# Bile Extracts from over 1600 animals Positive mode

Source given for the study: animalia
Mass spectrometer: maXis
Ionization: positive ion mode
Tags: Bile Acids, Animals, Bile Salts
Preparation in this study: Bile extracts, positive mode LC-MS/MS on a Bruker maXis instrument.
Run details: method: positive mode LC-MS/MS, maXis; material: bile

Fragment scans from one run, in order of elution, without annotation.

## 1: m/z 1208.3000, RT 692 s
mz 158.9664; rel_int 21
mz 167.0443; rel_int 8
mz 200.9499; rel_int 10
mz 226.9531; rel_int 46
mz 239.0959; rel_int 20
mz 259.9641; rel_int 7
mz 270.9740; rel_int 21
mz 299.0654; rel_int 16
mz 355.0624; rel_int 10
mz 356.0719; rel_int 14
mz 357.0684; rel_int 8
mz 360.0088; rel_int 7
mz 362.9213; rel_int 12
mz 377.0748; rel_int 10
mz 392.8829; rel_int 8
mz 417.0082; rel_int 12
mz 430.0518; rel_int 7
mz 430.0765; rel_int 12
mz 430.9078; rel_int 35
mz 431.0796; rel_int 10
mz 498.9027; rel_int 16
mz 499.8747; rel_int 9
mz 505.0597; rel_int 7
mz 566.8799; rel_int 20
mz 583.8759; rel_int 7
mz 634.9008; rel_int 9
mz 651.9905; rel_int 7
mz 1208.2874; rel_int 100

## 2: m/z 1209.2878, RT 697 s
mz 158.9600; rel_int 16
mz 226.9466; rel_int 45
mz 243.9402; rel_int 6
mz 294.8999; rel_int 7
mz 294.9395; rel_int 5
mz 297.1038; rel_int 6
mz 355.0671; rel_int 5
mz 357.0482; rel_int 7
mz 357.0803; rel_int 10
mz 358.0649; rel_int 6
mz 362.8896; rel_int 15
mz 362.9267; rel_int 18
mz 429.0880; rel_int 5
mz 430.9163; rel_int 31
mz 431.0805; rel_int 7
mz 437.1693; rel_int 6
mz 447.9083; rel_int 6
mz 498.9004; rel_int 19
mz 566.9067; rel_int 13
mz 634.8787; rel_int 12
mz 651.8229; rel_int 7
mz 702.8527; rel_int 8
mz 838.8527; rel_int 5
mz 906.8171; rel_int 6
mz 940.8212; rel_int 6
mz 1207.1470; rel_int 8
mz 1207.2891; rel_int 100
mz 1209.2965; rel_int 94

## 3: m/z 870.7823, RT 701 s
mz 158.9634; rel_int 16
mz 161.0167; rel_int 3
mz 176.0663; rel_int 8
mz 200.9583; rel_int 5
mz 226.9518; rel_int 100
mz 227.9588; rel_int 4
mz 251.1720; rel_int 4
mz 258.9656; rel_int 4
mz 268.9461; rel_int 4
mz 294.9255; rel_int 9
mz 294.9398; rel_int 11
mz 328.9190; rel_int 3
mz 329.2410; rel_int 3
mz 336.9092; rel_int 3
mz 362.9215; rel_int 26
mz 393.0219; rel_int 5
mz 430.9079; rel_int 17
mz 462.8275; rel_int 4
mz 465.1823; rel_int 3
mz 498.9202; rel_int 4
mz 527.0519; rel_int 3
mz 532.9197; rel_int 4
mz 634.8864; rel_int 6
mz 770.8563; rel_int 3

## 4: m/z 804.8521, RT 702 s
mz 158.9561; rel_int 8
mz 177.0504; rel_int 4
mz 200.9479; rel_int 6
mz 226.9513; rel_int 100
mz 227.9340; rel_int 5
mz 228.9503; rel_int 6
mz 270.9747; rel_int 7
mz 294.9049; rel_int 6
mz 294.9277; rel_int 9
mz 298.9773; rel_int 6
mz 328.8977; rel_int 4
mz 362.8494; rel_int 8
mz 362.9277; rel_int 40
mz 396.9772; rel_int 4
mz 397.1201; rel_int 5
mz 430.8361; rel_int 5
mz 430.9158; rel_int 25
mz 431.9232; rel_int 5
mz 460.8713; rel_int 4
mz 465.2055; rel_int 6
mz 498.9060; rel_int 11
mz 602.9728; rel_int 4
mz 634.7113; rel_int 5
mz 634.8763; rel_int 4
mz 702.8442; rel_int 8

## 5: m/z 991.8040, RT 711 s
mz 158.9593; rel_int 6
mz 200.9510; rel_int 5
mz 226.9000; rel_int 8
mz 226.9513; rel_int 100
mz 227.9494; rel_int 7
mz 243.9491; rel_int 9
mz 265.9664; rel_int 5
mz 294.9349; rel_int 20
mz 311.9198; rel_int 7
mz 312.0315; rel_int 5
mz 315.0075; rel_int 5
mz 336.0442; rel_int 5
mz 336.9120; rel_int 8
mz 362.9236; rel_int 22
mz 377.0990; rel_int 5
mz 379.9166; rel_int 14
mz 430.9058; rel_int 22
mz 431.9096; rel_int 6
mz 447.8953; rel_int 23
mz 472.8790; rel_int 5
mz 498.9117; rel_int 10
mz 514.8734; rel_int 5
mz 514.9156; rel_int 11
mz 514.9728; rel_int 7
mz 515.8880; rel_int 7
mz 515.9936; rel_int 9
mz 652.8549; rel_int 5
mz 761.8376; rel_int 5

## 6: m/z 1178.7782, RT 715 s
mz 158.9558; rel_int 6
mz 226.9237; rel_int 13
mz 226.9500; rel_int 50
mz 231.0736; rel_int 7
mz 270.9798; rel_int 7
mz 294.9270; rel_int 13
mz 362.9286; rel_int 38
mz 363.9172; rel_int 7
mz 430.9121; rel_int 100
mz 431.9220; rel_int 11
mz 432.9238; rel_int 6
mz 498.8083; rel_int 10
mz 498.8983; rel_int 51
mz 499.9033; rel_int 11
mz 508.9123; rel_int 6
mz 542.9384; rel_int 6
mz 566.8862; rel_int 61
mz 567.0276; rel_int 8
mz 567.8918; rel_int 13
mz 568.8890; rel_int 6
mz 634.7173; rel_int 7
mz 634.8005; rel_int 10
mz 634.8755; rel_int 33
mz 702.8754; rel_int 41
mz 703.8709; rel_int 6
mz 740.9642; rel_int 6
mz 770.8607; rel_int 25
mz 838.8479; rel_int 10

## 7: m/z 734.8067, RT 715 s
mz 120.9882; rel_int 6
mz 135.0034; rel_int 11
mz 158.9329; rel_int 7
mz 158.9653; rel_int 33
mz 191.0703; rel_int 3
mz 217.9240; rel_int 4
mz 226.9517; rel_int 100
mz 227.9568; rel_int 9
mz 228.9659; rel_int 4
mz 256.9183; rel_int 4
mz 294.9379; rel_int 7
mz 325.2107; rel_int 3
mz 336.9289; rel_int 4
mz 362.9259; rel_int 13
mz 363.9269; rel_int 3
mz 391.1005; rel_int 4
mz 392.8738; rel_int 5
mz 393.9346; rel_int 3
mz 430.9066; rel_int 7
mz 435.0812; rel_int 3
mz 498.8744; rel_int 4

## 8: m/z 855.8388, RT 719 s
mz 158.9395; rel_int 5
mz 158.9659; rel_int 14
mz 200.9528; rel_int 8
mz 216.9272; rel_int 4
mz 226.9530; rel_int 100
mz 227.9022; rel_int 4
mz 232.9830; rel_int 4
mz 243.9399; rel_int 9
mz 270.9639; rel_int 4
mz 270.9832; rel_int 6
mz 294.9156; rel_int 6
mz 311.0064; rel_int 4
mz 311.9340; rel_int 5
mz 312.0423; rel_int 8
mz 362.9172; rel_int 17
mz 378.9129; rel_int 4
mz 379.9306; rel_int 7
mz 380.9424; rel_int 5
mz 430.8292; rel_int 5
mz 430.9165; rel_int 10
mz 446.8975; rel_int 7
mz 447.9038; rel_int 12
mz 447.9552; rel_int 4
mz 472.9052; rel_int 4
mz 515.7992; rel_int 5
mz 515.8317; rel_int 4
mz 515.8779; rel_int 5
mz 566.9025; rel_int 4

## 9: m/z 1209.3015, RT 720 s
mz 158.9495; rel_int 4
mz 226.9185; rel_int 4
mz 226.9541; rel_int 51
mz 239.1043; rel_int 3
mz 301.0460; rel_int 4
mz 313.1284; rel_int 3
mz 362.9239; rel_int 23
mz 379.9178; rel_int 4
mz 430.9206; rel_int 14
mz 431.9160; rel_int 3
mz 462.9284; rel_int 4
mz 463.1537; rel_int 3
mz 491.0249; rel_int 4
mz 498.9082; rel_int 11
mz 501.9999; rel_int 4
mz 528.8704; rel_int 7
mz 566.8937; rel_int 15
mz 596.8701; rel_int 4
mz 634.8614; rel_int 7
mz 634.8971; rel_int 6
mz 668.0380; rel_int 3
mz 747.8416; rel_int 4
mz 769.8025; rel_int 4
mz 770.8522; rel_int 7
mz 1003.8054; rel_int 4
mz 1207.0261; rel_int 5
mz 1207.2939; rel_int 88
mz 1209.2998; rel_int 100

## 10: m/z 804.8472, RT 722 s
mz 144.1055; rel_int 5
mz 158.9628; rel_int 28
mz 200.9541; rel_int 9
mz 226.8870; rel_int 5
mz 226.9525; rel_int 100
mz 243.9415; rel_int 5
mz 258.9621; rel_int 4
mz 270.9536; rel_int 4
mz 294.9056; rel_int 5
mz 294.9430; rel_int 8
mz 336.9303; rel_int 7
mz 352.8893; rel_int 4
mz 362.8526; rel_int 4
mz 362.9269; rel_int 32
mz 392.8721; rel_int 5
mz 406.9513; rel_int 4
mz 422.9015; rel_int 5
mz 430.9052; rel_int 31
mz 466.9559; rel_int 5
mz 498.9010; rel_int 11
mz 499.9041; rel_int 4
mz 532.8931; rel_int 4
mz 566.8373; rel_int 6
mz 566.8855; rel_int 8
mz 634.8889; rel_int 4
mz 635.8621; rel_int 4
mz 702.8635; rel_int 6
mz 770.8288; rel_int 4

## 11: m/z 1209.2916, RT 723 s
mz 158.9584; rel_int 6
mz 226.9539; rel_int 61
mz 239.0777; rel_int 5
mz 239.1014; rel_int 8
mz 294.9378; rel_int 10
mz 299.0524; rel_int 5
mz 336.9307; rel_int 5
mz 362.9314; rel_int 20
mz 398.9370; rel_int 4
mz 430.9129; rel_int 33
mz 431.9091; rel_int 6
mz 432.9307; rel_int 4
mz 472.9119; rel_int 5
mz 490.8993; rel_int 5
mz 498.8912; rel_int 8
mz 528.8807; rel_int 5
mz 530.8289; rel_int 4
mz 566.8193; rel_int 6
mz 566.8846; rel_int 17
mz 598.8904; rel_int 6
mz 634.8731; rel_int 5
mz 663.0222; rel_int 6
mz 702.8685; rel_int 11
mz 770.8298; rel_int 6
mz 1036.4403; rel_int 4
mz 1207.1888; rel_int 15
mz 1207.3037; rel_int 81
mz 1209.3047; rel_int 100

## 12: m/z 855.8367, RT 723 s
mz 135.0064; rel_int 8
mz 158.9654; rel_int 22
mz 200.9483; rel_int 7
mz 226.8960; rel_int 4
mz 226.9526; rel_int 100
mz 243.9408; rel_int 16
mz 244.9754; rel_int 7
mz 270.9749; rel_int 4
mz 294.9370; rel_int 15
mz 311.9030; rel_int 8
mz 311.9398; rel_int 6
mz 311.9817; rel_int 5
mz 312.0410; rel_int 6
mz 336.9273; rel_int 6
mz 352.8791; rel_int 6
mz 362.8807; rel_int 5
mz 362.9251; rel_int 15
mz 379.9113; rel_int 13
mz 380.9398; rel_int 4
mz 404.8743; rel_int 5
mz 406.9725; rel_int 4
mz 430.9170; rel_int 8
mz 446.9134; rel_int 4
mz 447.8799; rel_int 10
mz 447.9107; rel_int 9
mz 498.8521; rel_int 4
mz 498.9107; rel_int 5
mz 510.9075; rel_int 6

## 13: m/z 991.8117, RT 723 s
mz 134.9946; rel_int 6
mz 158.9597; rel_int 9
mz 200.9562; rel_int 13
mz 226.8999; rel_int 10
mz 226.9508; rel_int 100
mz 270.9825; rel_int 11
mz 282.8690; rel_int 7
mz 294.9312; rel_int 11
mz 310.9300; rel_int 7
mz 311.9099; rel_int 10
mz 311.9361; rel_int 13
mz 312.0352; rel_int 16
mz 362.9264; rel_int 41
mz 363.9414; rel_int 6
mz 379.8854; rel_int 10
mz 430.8971; rel_int 13
mz 430.9158; rel_int 14
mz 444.9253; rel_int 7
mz 447.9065; rel_int 24
mz 448.9432; rel_int 6
mz 498.9066; rel_int 11
mz 515.8464; rel_int 6
mz 515.8826; rel_int 10
mz 583.8790; rel_int 9
mz 583.9971; rel_int 10
mz 651.8425; rel_int 8
mz 812.9376; rel_int 6
mz 838.8514; rel_int 6

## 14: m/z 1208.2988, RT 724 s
mz 158.9617; rel_int 10
mz 160.9734; rel_int 3
mz 200.9479; rel_int 3
mz 226.9523; rel_int 43
mz 239.0967; rel_int 4
mz 294.9402; rel_int 6
mz 299.0614; rel_int 7
mz 355.0782; rel_int 6
mz 356.0825; rel_int 3
mz 357.0759; rel_int 3
mz 362.9320; rel_int 12
mz 404.8967; rel_int 3
mz 430.0860; rel_int 3
mz 430.8431; rel_int 3
mz 430.9094; rel_int 17
mz 473.9662; rel_int 3
mz 477.1109; rel_int 3
mz 498.9042; rel_int 8
mz 503.1120; rel_int 3
mz 531.8678; rel_int 3
mz 566.8978; rel_int 7
mz 634.8625; rel_int 5
mz 664.9523; rel_int 3
mz 702.8317; rel_int 4
mz 702.8637; rel_int 4
mz 838.8574; rel_int 3
mz 942.7888; rel_int 3
mz 1208.3025; rel_int 100

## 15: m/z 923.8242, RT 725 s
mz 158.9649; rel_int 13
mz 200.9517; rel_int 17
mz 216.9252; rel_int 8
mz 226.9518; rel_int 100
mz 228.9520; rel_int 6
mz 243.9482; rel_int 20
mz 244.9820; rel_int 5
mz 270.9789; rel_int 6
mz 294.9329; rel_int 20
mz 310.9341; rel_int 12
mz 311.9213; rel_int 8
mz 312.0355; rel_int 8
mz 362.8650; rel_int 5
mz 362.9187; rel_int 24
mz 378.8823; rel_int 7
mz 379.9038; rel_int 7
mz 430.8577; rel_int 6
mz 430.9033; rel_int 14
mz 441.8911; rel_int 5
mz 446.9185; rel_int 9
mz 447.8968; rel_int 22
mz 472.8980; rel_int 7
mz 514.9789; rel_int 6
mz 515.8735; rel_int 8
mz 515.9037; rel_int 12
mz 528.8455; rel_int 6
mz 583.8992; rel_int 8
mz 922.0248; rel_int 6

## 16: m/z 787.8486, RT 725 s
mz 135.0083; rel_int 5
mz 158.9621; rel_int 21
mz 172.0320; rel_int 3
mz 175.9545; rel_int 5
mz 184.0680; rel_int 5
mz 200.9527; rel_int 13
mz 226.9510; rel_int 100
mz 227.9595; rel_int 5
mz 243.9397; rel_int 31
mz 244.9671; rel_int 4
mz 270.9810; rel_int 5
mz 294.9446; rel_int 6
mz 310.9222; rel_int 8
mz 352.8708; rel_int 3
mz 362.9176; rel_int 10
mz 378.8757; rel_int 4
mz 379.9273; rel_int 5
mz 380.9504; rel_int 5
mz 404.9171; rel_int 4
mz 430.8954; rel_int 4
mz 447.9048; rel_int 5
mz 448.9429; rel_int 5
mz 463.2137; rel_int 3

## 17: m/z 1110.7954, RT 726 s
mz 158.9616; rel_int 10
mz 226.8982; rel_int 3
mz 226.9520; rel_int 100
mz 227.9586; rel_int 8
mz 260.9492; rel_int 3
mz 270.9840; rel_int 5
mz 280.9499; rel_int 3
mz 294.8835; rel_int 7
mz 294.9403; rel_int 13
mz 336.9136; rel_int 4
mz 362.9257; rel_int 42
mz 404.9131; rel_int 5
mz 405.0977; rel_int 3
mz 406.9491; rel_int 3
mz 430.9091; rel_int 59
mz 431.9068; rel_int 6
mz 447.9048; rel_int 5
mz 462.8628; rel_int 4
mz 498.8940; rel_int 24
mz 540.8948; rel_int 6
mz 566.8082; rel_int 5
mz 566.8679; rel_int 22
mz 601.1804; rel_int 3
mz 634.8802; rel_int 12
mz 702.8696; rel_int 10
mz 770.8530; rel_int 4
mz 782.8845; rel_int 3

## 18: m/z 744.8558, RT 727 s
mz 134.9869; rel_int 4
mz 135.0022; rel_int 5
mz 158.9656; rel_int 8
mz 200.9503; rel_int 100
mz 218.9223; rel_int 5
mz 226.9511; rel_int 41
mz 268.9353; rel_int 8
mz 269.9891; rel_int 5
mz 270.9780; rel_int 28
mz 294.9356; rel_int 9
mz 312.9063; rel_int 4
mz 336.8568; rel_int 8
mz 336.9220; rel_int 52
mz 337.9367; rel_int 6
mz 338.9212; rel_int 4
mz 352.8856; rel_int 4
mz 362.9286; rel_int 5
mz 404.9217; rel_int 17
mz 405.9298; rel_int 5
mz 406.9567; rel_int 5
mz 447.8916; rel_int 4
mz 472.8250; rel_int 6
mz 472.8962; rel_int 14
mz 473.0503; rel_int 5
mz 474.9190; rel_int 5
mz 498.9232; rel_int 4
mz 540.8646; rel_int 4
mz 717.8828; rel_int 4

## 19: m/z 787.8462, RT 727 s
mz 107.9700; rel_int 6
mz 135.0074; rel_int 11
mz 158.9645; rel_int 24
mz 174.9499; rel_int 13
mz 200.9419; rel_int 7
mz 200.9532; rel_int 8
mz 216.9264; rel_int 9
mz 226.9113; rel_int 13
mz 226.9508; rel_int 100
mz 227.9609; rel_int 5
mz 240.9741; rel_int 4
mz 243.9097; rel_int 6
mz 243.9449; rel_int 24
mz 270.9745; rel_int 5
mz 294.9313; rel_int 9
mz 294.9645; rel_int 4
mz 311.9330; rel_int 10
mz 312.0432; rel_int 7
mz 312.9540; rel_int 5
mz 336.9265; rel_int 8
mz 362.9323; rel_int 14
mz 379.9090; rel_int 6
mz 382.9692; rel_int 5
mz 416.9671; rel_int 4
mz 430.9207; rel_int 7
mz 446.8884; rel_int 5
mz 447.9178; rel_int 4
mz 515.0074; rel_int 4

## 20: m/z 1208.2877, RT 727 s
mz 158.9619; rel_int 4
mz 226.9518; rel_int 20
mz 227.9565; rel_int 1
mz 243.9418; rel_int 2
mz 270.9759; rel_int 1
mz 294.9365; rel_int 2
mz 336.9221; rel_int 1
mz 355.0641; rel_int 3
mz 356.0736; rel_int 3
mz 362.9261; rel_int 8
mz 420.8909; rel_int 1
mz 430.9116; rel_int 7
mz 437.1863; rel_int 2
mz 460.9208; rel_int 2
mz 472.9018; rel_int 1
mz 489.9226; rel_int 1
mz 498.9085; rel_int 5
mz 566.8745; rel_int 4
mz 573.8474; rel_int 1
mz 598.8520; rel_int 2
mz 660.7832; rel_int 2
mz 667.8406; rel_int 1
mz 692.8478; rel_int 2
mz 702.8706; rel_int 3
mz 734.8561; rel_int 1
mz 736.8340; rel_int 1
mz 1206.1224; rel_int 2
mz 1208.3013; rel_int 100

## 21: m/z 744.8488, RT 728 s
mz 135.0061; rel_int 5
mz 137.0147; rel_int 4
mz 158.9679; rel_int 8
mz 197.9751; rel_int 4
mz 200.8878; rel_int 6
mz 200.9525; rel_int 100
mz 202.9530; rel_int 4
mz 222.8806; rel_int 3
mz 226.9531; rel_int 34
mz 243.8963; rel_int 4
mz 243.9512; rel_int 3
mz 268.9384; rel_int 8
mz 270.9813; rel_int 16
mz 294.9209; rel_int 6
mz 336.9260; rel_int 49
mz 338.9731; rel_int 7
mz 362.9174; rel_int 10
mz 401.8633; rel_int 3
mz 404.9079; rel_int 13
mz 405.9134; rel_int 4
mz 422.8918; rel_int 3
mz 430.8898; rel_int 4
mz 472.8932; rel_int 13
mz 474.9297; rel_int 5
mz 498.8798; rel_int 4
mz 515.8627; rel_int 4
mz 540.8827; rel_int 4

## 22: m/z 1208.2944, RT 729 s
mz 158.9632; rel_int 3
mz 200.9564; rel_int 2
mz 216.9227; rel_int 1
mz 226.8948; rel_int 1
mz 226.9513; rel_int 13
mz 294.8885; rel_int 1
mz 294.9370; rel_int 3
mz 355.0652; rel_int 1
mz 362.9295; rel_int 2
mz 363.9329; rel_int 1
mz 429.0877; rel_int 1
mz 430.9273; rel_int 4
mz 431.9071; rel_int 1
mz 498.9061; rel_int 2
mz 530.8794; rel_int 1
mz 566.8843; rel_int 1
mz 582.8389; rel_int 1
mz 598.8370; rel_int 1
mz 608.8654; rel_int 1
mz 624.8456; rel_int 1
mz 634.9042; rel_int 1
mz 667.8660; rel_int 1
mz 668.8306; rel_int 1
mz 702.8760; rel_int 1
mz 730.7955; rel_int 1
mz 802.8989; rel_int 1
mz 1206.7556; rel_int 1
mz 1208.2938; rel_int 100

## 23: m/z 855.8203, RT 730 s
mz 158.9682; rel_int 6
mz 174.9531; rel_int 7
mz 184.0767; rel_int 14
mz 184.8559; rel_int 5
mz 200.9546; rel_int 16
mz 216.9232; rel_int 7
mz 226.9086; rel_int 6
mz 226.9529; rel_int 100
mz 227.9576; rel_int 12
mz 243.9421; rel_int 20
mz 244.9772; rel_int 11
mz 294.9334; rel_int 15
mz 310.9282; rel_int 29
mz 311.9251; rel_int 10
mz 312.9216; rel_int 7
mz 336.9206; rel_int 7
mz 362.9191; rel_int 9
mz 378.9233; rel_int 24
mz 379.9157; rel_int 17
mz 380.9418; rel_int 6
mz 420.8080; rel_int 5
mz 446.8143; rel_int 8
mz 446.8808; rel_int 11
mz 447.8934; rel_int 12
mz 516.9018; rel_int 7
mz 576.9138; rel_int 5
mz 583.8807; rel_int 6
mz 676.8292; rel_int 5

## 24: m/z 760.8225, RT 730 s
mz 124.9396; rel_int 4
mz 158.9637; rel_int 23
mz 158.9962; rel_int 4
mz 184.0712; rel_int 9
mz 200.9508; rel_int 30
mz 216.9232; rel_int 30
mz 218.9194; rel_int 22
mz 225.0563; rel_int 4
mz 226.9519; rel_int 100
mz 227.9546; rel_int 5
mz 243.9403; rel_int 6
mz 268.9096; rel_int 4
mz 285.9358; rel_int 5
mz 294.9457; rel_int 4
mz 336.9219; rel_int 17
mz 352.7794; rel_int 5
mz 352.9007; rel_int 8
mz 353.9103; rel_int 5
mz 362.9225; rel_int 6
mz 420.8679; rel_int 9
mz 421.8850; rel_int 6
mz 430.9019; rel_int 4
mz 488.1688; rel_int 4
mz 488.8434; rel_int 4
mz 488.8713; rel_int 4
mz 557.8810; rel_int 4
mz 558.2158; rel_int 4
mz 560.2643; rel_int 6

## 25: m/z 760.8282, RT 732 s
mz 158.9654; rel_int 19
mz 184.0724; rel_int 5
mz 200.9514; rel_int 10
mz 216.9216; rel_int 54
mz 217.9272; rel_int 3
mz 218.9174; rel_int 17
mz 226.8652; rel_int 5
mz 226.9506; rel_int 100
mz 227.9576; rel_int 5
mz 284.9084; rel_int 4
mz 286.9145; rel_int 3
mz 336.9208; rel_int 6
mz 352.8934; rel_int 12
mz 354.8935; rel_int 4
mz 362.9183; rel_int 7
mz 420.8830; rel_int 11
mz 421.8945; rel_int 4
mz 430.9042; rel_int 5
mz 488.8633; rel_int 5
mz 560.2562; rel_int 10

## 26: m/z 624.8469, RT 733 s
mz 158.9654; rel_int 56
mz 200.9530; rel_int 52
mz 216.9211; rel_int 73
mz 218.8586; rel_int 4
mz 218.9184; rel_int 13
mz 226.9503; rel_int 98
mz 227.9575; rel_int 6
mz 269.9460; rel_int 4
mz 294.9326; rel_int 6
mz 336.8835; rel_int 5
mz 336.9263; rel_int 11
mz 352.8825; rel_int 4
mz 352.9093; rel_int 6
mz 362.8789; rel_int 4
mz 362.9209; rel_int 6
mz 378.9059; rel_int 4
mz 413.9669; rel_int 6
mz 420.8836; rel_int 5
mz 455.9783; rel_int 6
mz 472.8952; rel_int 4
mz 478.8558; rel_int 4
mz 540.0098; rel_int 17
mz 558.0090; rel_int 6
mz 560.2523; rel_int 10
mz 621.8671; rel_int 6
mz 621.9348; rel_int 9
mz 622.0266; rel_int 100
mz 623.0217; rel_int 22

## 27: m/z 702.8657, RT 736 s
mz 158.9652; rel_int 19
mz 226.9510; rel_int 100
mz 227.9560; rel_int 4
mz 294.9371; rel_int 4
mz 362.9276; rel_int 11
mz 430.9119; rel_int 4

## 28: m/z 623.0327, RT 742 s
mz 204.9682; rel_int 7
mz 248.9763; rel_int 6
mz 266.9238; rel_int 7
mz 267.9453; rel_int 7
mz 282.8867; rel_int 6
mz 287.9413; rel_int 8
mz 289.9373; rel_int 9
mz 290.9247; rel_int 12
mz 292.9217; rel_int 6
mz 311.9493; rel_int 7
mz 329.9585; rel_int 8
mz 331.9575; rel_int 9
mz 333.9437; rel_int 10
mz 351.9630; rel_int 13
mz 373.9641; rel_int 7
mz 393.9689; rel_int 22
mz 413.9808; rel_int 22
mz 415.9782; rel_int 12
mz 416.9662; rel_int 7
mz 455.9854; rel_int 17
mz 457.9822; rel_int 6
mz 475.9936; rel_int 30
mz 477.9860; rel_int 44
mz 478.9810; rel_int 6
mz 540.0035; rel_int 90
mz 541.0161; rel_int 18
mz 558.0181; rel_int 39
mz 623.0316; rel_int 100

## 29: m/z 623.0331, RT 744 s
mz 248.9809; rel_int 5
mz 267.9447; rel_int 5
mz 269.9345; rel_int 5
mz 287.9239; rel_int 4
mz 287.9519; rel_int 5
mz 289.9412; rel_int 9
mz 290.9217; rel_int 5
mz 331.9565; rel_int 15
mz 351.9582; rel_int 10
mz 371.9656; rel_int 5
mz 393.9722; rel_int 24
mz 395.9695; rel_int 5
mz 411.9908; rel_int 4
mz 413.9196; rel_int 4
mz 413.9714; rel_int 10
mz 415.9727; rel_int 10
mz 416.9604; rel_int 4
mz 455.9889; rel_int 17
mz 457.9643; rel_int 6
mz 457.9917; rel_int 7
mz 475.9939; rel_int 25
mz 477.9856; rel_int 30
mz 539.8475; rel_int 4
mz 540.0081; rel_int 100
mz 540.9774; rel_int 6
mz 541.0188; rel_int 11
mz 558.0129; rel_int 27
mz 623.0367; rel_int 90

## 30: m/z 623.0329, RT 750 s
mz 125.9950; rel_int 5
mz 245.9387; rel_int 5
mz 247.9351; rel_int 5
mz 248.9774; rel_int 5
mz 269.9358; rel_int 5
mz 274.9361; rel_int 5
mz 289.9427; rel_int 9
mz 291.9406; rel_int 5
mz 311.9476; rel_int 7
mz 331.9568; rel_int 13
mz 333.9543; rel_int 6
mz 349.9694; rel_int 7
mz 351.9604; rel_int 7
mz 353.9549; rel_int 5
mz 354.9388; rel_int 5
mz 391.9768; rel_int 5
mz 393.9697; rel_int 28
mz 413.9782; rel_int 16
mz 415.9711; rel_int 17
mz 455.9875; rel_int 18
mz 457.9835; rel_int 6
mz 475.9869; rel_int 20
mz 477.9161; rel_int 5
mz 477.9916; rel_int 37
mz 540.0049; rel_int 100
mz 541.0126; rel_int 14
mz 558.0164; rel_int 32
mz 623.0331; rel_int 99

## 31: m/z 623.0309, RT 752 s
mz 125.9942; rel_int 4
mz 204.9760; rel_int 4
mz 245.9355; rel_int 5
mz 267.9414; rel_int 4
mz 269.9378; rel_int 8
mz 289.9485; rel_int 6
mz 290.9279; rel_int 5
mz 291.9387; rel_int 5
mz 292.9234; rel_int 4
mz 309.9503; rel_int 4
mz 331.9535; rel_int 12
mz 333.9458; rel_int 4
mz 351.9594; rel_int 12
mz 353.9543; rel_int 5
mz 393.9707; rel_int 28
mz 413.9760; rel_int 14
mz 415.9740; rel_int 12
mz 416.9633; rel_int 5
mz 455.9897; rel_int 19
mz 457.9822; rel_int 7
mz 475.9913; rel_int 22
mz 477.9884; rel_int 38
mz 478.9870; rel_int 7
mz 540.0069; rel_int 100
mz 541.0086; rel_int 12
mz 558.0163; rel_int 31
mz 559.0096; rel_int 6
mz 623.0303; rel_int 83

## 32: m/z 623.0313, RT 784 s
mz 125.9930; rel_int 5
mz 204.9741; rel_int 5
mz 269.9404; rel_int 6
mz 274.9359; rel_int 4
mz 287.9500; rel_int 4
mz 289.9439; rel_int 8
mz 291.9372; rel_int 4
mz 309.9556; rel_int 4
mz 329.9559; rel_int 4
mz 331.9533; rel_int 11
mz 333.9469; rel_int 5
mz 351.9634; rel_int 10
mz 353.9571; rel_int 5
mz 373.9625; rel_int 4
mz 393.9701; rel_int 26
mz 395.9689; rel_int 4
mz 413.9751; rel_int 16
mz 415.9728; rel_int 15
mz 455.9892; rel_int 24
mz 457.9820; rel_int 10
mz 475.9937; rel_int 26
mz 477.9888; rel_int 38
mz 478.9848; rel_int 5
mz 540.0068; rel_int 100
mz 541.0131; rel_int 12
mz 558.0178; rel_int 34
mz 559.0245; rel_int 4
mz 623.0317; rel_int 80

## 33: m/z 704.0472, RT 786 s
mz 331.8792; rel_int 6
mz 518.0125; rel_int 6
mz 550.1443; rel_int 5
mz 602.0449; rel_int 7
mz 643.9314; rel_int 12
mz 644.0159; rel_int 100
mz 645.0076; rel_int 15

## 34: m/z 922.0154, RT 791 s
mz 166.0281; rel_int 4
mz 301.1051; rel_int 6
mz 301.1485; rel_int 4
mz 622.0262; rel_int 4
mz 759.7700; rel_int 4
mz 922.0172; rel_int 100

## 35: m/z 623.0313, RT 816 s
mz 125.9917; rel_int 5
mz 269.9352; rel_int 5
mz 287.9497; rel_int 5
mz 289.9434; rel_int 8
mz 290.9312; rel_int 5
mz 291.9381; rel_int 5
mz 309.9492; rel_int 3
mz 311.9454; rel_int 4
mz 329.9563; rel_int 5
mz 331.9552; rel_int 17
mz 351.9592; rel_int 13
mz 352.9514; rel_int 4
mz 353.9511; rel_int 6
mz 373.9640; rel_int 5
mz 393.9704; rel_int 24
mz 395.9695; rel_int 6
mz 413.9770; rel_int 15
mz 415.9706; rel_int 18
mz 455.9872; rel_int 22
mz 457.9809; rel_int 6
mz 475.9932; rel_int 24
mz 477.9893; rel_int 37
mz 478.9893; rel_int 6
mz 540.0077; rel_int 100
mz 541.0047; rel_int 15
mz 558.0181; rel_int 34
mz 559.0203; rel_int 5
mz 623.0335; rel_int 92

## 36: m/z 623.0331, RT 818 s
mz 204.9725; rel_int 4
mz 245.9383; rel_int 4
mz 274.9303; rel_int 4
mz 287.9457; rel_int 5
mz 289.9439; rel_int 7
mz 290.9316; rel_int 4
mz 311.9508; rel_int 5
mz 329.9557; rel_int 4
mz 331.9519; rel_int 11
mz 351.9588; rel_int 9
mz 353.9515; rel_int 5
mz 391.9743; rel_int 4
mz 393.9711; rel_int 23
mz 395.9659; rel_int 4
mz 411.9812; rel_int 4
mz 413.9781; rel_int 15
mz 414.9567; rel_int 4
mz 415.9702; rel_int 14
mz 416.9602; rel_int 4
mz 455.9878; rel_int 23
mz 457.9841; rel_int 7
mz 475.9912; rel_int 20
mz 477.9879; rel_int 36
mz 478.9833; rel_int 5
mz 540.0057; rel_int 100
mz 541.0112; rel_int 13
mz 558.0161; rel_int 35
mz 623.0314; rel_int 95

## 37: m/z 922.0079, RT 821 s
mz 301.1397; rel_int 14
mz 303.1902; rel_int 5
mz 321.9317; rel_int 8
mz 643.9869; rel_int 7
mz 922.0077; rel_int 100

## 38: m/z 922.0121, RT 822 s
mz 257.0143; rel_int 4
mz 301.1244; rel_int 4
mz 301.1537; rel_int 5
mz 302.1285; rel_int 5
mz 587.6727; rel_int 4
mz 643.9498; rel_int 4
mz 643.9972; rel_int 4
mz 922.0178; rel_int 100

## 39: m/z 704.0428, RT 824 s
mz 285.9030; rel_int 5
mz 442.7616; rel_int 5
mz 601.9530; rel_int 6
mz 602.0211; rel_int 19
mz 641.5441; rel_int 6
mz 644.0131; rel_int 100
mz 644.8711; rel_int 6
mz 645.0140; rel_int 11
